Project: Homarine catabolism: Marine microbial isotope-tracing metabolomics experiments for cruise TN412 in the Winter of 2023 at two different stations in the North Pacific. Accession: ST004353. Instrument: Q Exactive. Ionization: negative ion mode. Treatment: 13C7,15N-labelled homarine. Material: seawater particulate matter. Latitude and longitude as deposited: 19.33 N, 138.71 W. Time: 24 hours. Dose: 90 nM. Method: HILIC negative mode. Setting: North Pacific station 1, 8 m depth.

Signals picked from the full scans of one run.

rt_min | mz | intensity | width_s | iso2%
0.08 | 124.015 | 2.8e5 | 4 | -
0.08 | 99.008 | 1.6e5 | 5 | -
0.08 | 101.023 | 1.0e5 | 7 | -
0.08 | 113.023 | 9.7e4 | 4 | -
0.08 | 89.023 | 9.0e4 | 6 | -
0.10 | 71.013 | 2.4e5 | 5 | -
0.10 | 112.985 | 2.3e5 | 6 | -
0.10 | 109.941 | 1.6e5 | 5 | -
0.10 | 824.726 | 1.5e5 | 9 | -
0.10 | 62.991 | 1.3e5 | 12 | -
0.10 | 246.898 | 9.8e4 | 7 | -
0.13 | 546.825 | 2.2e5 | 10 | -
0.13 | 312.915 | 2.0e5 | 9 | -
0.13 | 100.003 | 1.2e5 | 7 | -
0.13 | 171.960 | 8.8e4 | 7 | -
0.13 | 180.926 | 8.5e4 | 7 | -
0.13 | 124.028 | 5.5e4 | 7 | -
0.14 | 206.950 | 2.8e5 | 16 | -
0.14 | 136.051 | 2.0e5 | 10 | -
0.14 | 202.952 | 8.4e4 | 14 | -
0.14 | 314.900 | 8.2e4 | 23 | -
0.14 | 190.943 | 7.8e4 | 18 | -
0.14 | 652.789 | 5.6e4 | 6 | -
0.16 | 284.268 | 1.1e5 | 7 | -
0.16 | 61.027 | 7.0e4 | 25 | -
0.16 | 368.384 | 6.4e4 | 9 | -
0.17 | 272.922 | 1.8e5 | 21 | -
0.17 | 230.936 | 7.2e4 | 26 | -
0.19 | 229.935 | 1.3e5 | 19 | -
0.19 | 295.907 | 1.1e5 | 16 | -
0.19 | 189.942 | 9.3e4 | 28 | -
0.19 | 114.935 | 9.2e4 | 73 | -
0.19 | 312.012 | 8.7e4 | 28 | -
0.19 | 348.388 | 6.6e4 | 10 | -
0.19 | 164.964 | 5.7e4 | 6 | -
0.19 | 84.019 | 3.0e4 | 5 | -
0.21 | 296.908 | 4.8e4 | 7 | -
0.21 | 283.638 | 4.6e4 | 5 | -
0.22 | 272.019 | 6.4e4 | 14 | -
0.22 | 377.983 | 6.0e4 | 9 | -
0.24 | 350.870 | 7.2e4 | 35 | -
0.25 | 92.024 | 2.6e5 | 4 | -
0.27 | 61.005 | 7.1e4 | 22 | -
0.27 | 167.931 | 5.4e4 | 9 | -
0.27 | 212.133 | 4.3e4 | 13 | -
0.28 | 165.040 | 3.5e4 | 5 | -
0.30 | 91.021 | 2.5e5 | 38 | -
0.30 | 117.091 | 1.4e5 | 196 | -
0.30 | 348.888 | 5.0e4 | 10 | -
0.30 | 293.177 | 4.0e4 | 5 | -
0.30 | 112.984 | 3.1e4 | 7 | -
0.35 | 61.115 | 1.4e5 | 45 | -
0.35 | 559.815 | 7.9e4 | 21 | -
0.35 | 401.370 | 4.1e4 | 15 | -
0.36 | 416.842 | 8.3e4 | 34 | -
0.36 | 89.023 | 6.9e4 | 39 | -
0.36 | 157.012 | 4.4e4 | 9 | -
0.36 | 244.875 | 3.5e4 | 13 | -
0.36 | 135.970 | 2.7e4 | 6 | -
0.38 | 132.056 | 2.8e5 | 8 | -
0.38 | 92.024 | 2.6e5 | 8 | -
0.38 | 163.062 | 1.3e5 | 10 | -
0.38 | 244.906 | 1.2e5 | 35 | -
0.38 | 107.024 | 1.0e5 | 9 | -
0.38 | 149.046 | 6.0e4 | 9 | -
0.39 | 120.056 | 1.9e5 | 10 | -
0.39 | 145.051 | 1.9e5 | 12 | -
0.39 | 121.051 | 1.6e5 | 12 | -
0.39 | 133.051 | 1.6e5 | 10 | -
0.39 | 110.035 | 1.2e5 | 10 | -
0.39 | 147.067 | 1.2e5 | 9 | -
0.39 | 131.035 | 1.2e5 | 10 | -
0.39 | 122.035 | 8.3e4 | 10 | -
0.39 | 310.878 | 7.8e4 | 36 | -
0.39 | 162.067 | 7.2e4 | 9 | -
0.39 | 96.056 | 7.0e4 | 8 | -
0.39 | 146.071 | 6.4e4 | 5 | -
0.39 | 178.903 | 4.2e4 | 8 | -
0.39 | 88.987 | 3.9e4 | 10 | -
0.39 | 296.908 | 3.7e4 | 15 | -
0.41 | 215.009 | 3.8e4 | 10 | -
0.42 | 130.040 | 1.7e5 | 10 | -
0.42 | 136.051 | 1.2e5 | 13 | -
0.42 | 157.051 | 8.4e4 | 6 | -
0.42 | 665.779 | 7.8e4 | 20 | -
0.42 | 159.067 | 7.4e4 | 10 | -
0.42 | 175.062 | 7.0e4 | 9 | -
0.42 | 186.078 | 6.7e4 | 9 | -
0.42 | 144.056 | 6.4e4 | 7 | -
0.42 | 90.009 | 6.3e4 | 10 | -
0.42 | 184.007 | 5.9e4 | 36 | -
0.42 | 172.062 | 4.7e4 | 9 | -
0.44 | 204.913 | 1.3e5 | 39 | -
0.44 | 368.384 | 4.2e4 | 9 | -
0.44 | 124.029 | 3.0e4 | 8 | -
0.46 | 68.013 | 2.2e5 | 5 | -
0.46 | 82.029 | 1.7e5 | 10 | -
0.46 | 138.066 | 9.4e4 | 10 | -
0.46 | 283.630 | 4.3e4 | 23 | -
0.46 | 151.039 | 3.9e4 | 10 | -
